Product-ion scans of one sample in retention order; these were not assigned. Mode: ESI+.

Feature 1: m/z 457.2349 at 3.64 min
72.082: 754
86.094: 805
130.087: 508
131.000: 508
141.101: 471
227.127: 421
228.134: 790
229.115: 464
281.020: 457
283.084: 580
283.134: 515
315.153: 442
366.013: 421
454.228: 2561
454.716: 457
455.178: 442
455.228: 500
457.235: 10000

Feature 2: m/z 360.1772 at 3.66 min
87.048: 377
89.059: 443
144.076: 503
166.086: 377
196.002: 430
199.179: 443
204.068: 443
223.044: 390
226.162: 377
287.174: 457
357.662: 622
358.170: 861
358.666: 483
360.175: 10000

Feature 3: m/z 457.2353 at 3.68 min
89.060: 269
111.044: 113
126.091: 166
133.088: 376
147.114: 101
151.098: 96
173.080: 110
177.108: 98
180.101: 111
219.069: 99
220.937: 111
243.119: 96
315.124: 167
329.133: 98
369.151: 107
417.207: 96
432.212: 139
454.225: 2632
454.726: 1855
455.227: 780
455.722: 133
457.232: 10000

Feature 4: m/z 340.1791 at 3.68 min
122.063: 2041
133.086: 1760
164.067: 2117
180.108: 1236
196.083: 1985
197.119: 1255
205.077: 1423
246.913: 1217
289.154: 1255
337.669: 2360
340.177: 10000

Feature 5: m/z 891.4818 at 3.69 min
273.084: 95
622.029: 97
885.715: 107
891.479: 10000

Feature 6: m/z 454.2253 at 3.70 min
95.047: 333
116.072: 625
133.086: 487
149.065: 318
180.102: 384
181.106: 569
187.106: 395
217.106: 456
229.156: 338
349.182: 420
364.890: 323
368.733: 292
384.345: 307
393.204: 343
432.215: 666
433.211: 640
438.182: 343
454.224: 10000

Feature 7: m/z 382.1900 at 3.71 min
84.083: 185
89.061: 93
99.043: 166
126.093: 100
237.111: 88
319.940: 88
322.152: 81
350.014: 86
374.459: 104
379.181: 214
379.681: 277
380.179: 239
382.188: 10000

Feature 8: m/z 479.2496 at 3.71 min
89.059: 266
99.040: 144
111.042: 91
126.094: 107
133.086: 387
137.060: 84
155.068: 111
177.109: 236
180.099: 180
217.102: 119
243.124: 178
305.175: 124
331.178: 139
454.219: 89
469.246: 89
476.084: 103
476.157: 85
476.240: 2410
476.739: 886
477.242: 474
477.739: 221
479.245: 10000

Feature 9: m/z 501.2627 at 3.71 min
127.091: 107
128.066: 99
202.084: 136
217.107: 132
219.007: 100
221.139: 127
229.158: 95
251.159: 129
304.242: 109
305.157: 199
355.235: 97
381.191: 104
390.171: 116
409.112: 132
411.918: 104
452.297: 112
476.231: 127
498.250: 1234
498.751: 869
499.251: 320
499.753: 271
501.259: 10000

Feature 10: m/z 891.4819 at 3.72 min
717.828: 285
860.848: 267
891.480: 10000

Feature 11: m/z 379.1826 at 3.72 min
89.063: 1194
120.081: 1652
133.088: 972
185.165: 3853
186.167: 808
205.089: 738
223.119: 750
234.069: 784
247.101: 855
259.091: 843
282.116: 1124
303.146: 843
326.653: 773
331.173: 855
335.159: 738
335.655: 901
343.093: 843
345.144: 1171
357.169: 3994
357.663: 855
377.196: 984
379.177: 10000

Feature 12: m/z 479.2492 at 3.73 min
87.044: 91
89.060: 157
111.045: 87
130.087: 68
133.087: 244
143.119: 79
155.072: 79
177.107: 96
180.104: 96
195.123: 80
199.092: 80
217.102: 81
243.128: 70
476.189: 68
476.236: 1923
476.738: 1342
477.240: 588
477.745: 160
479.246: 10000

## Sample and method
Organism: Homo sapiens
Instrument: maXis
This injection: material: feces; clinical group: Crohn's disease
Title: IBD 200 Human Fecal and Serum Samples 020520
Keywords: human, fecal, IBD
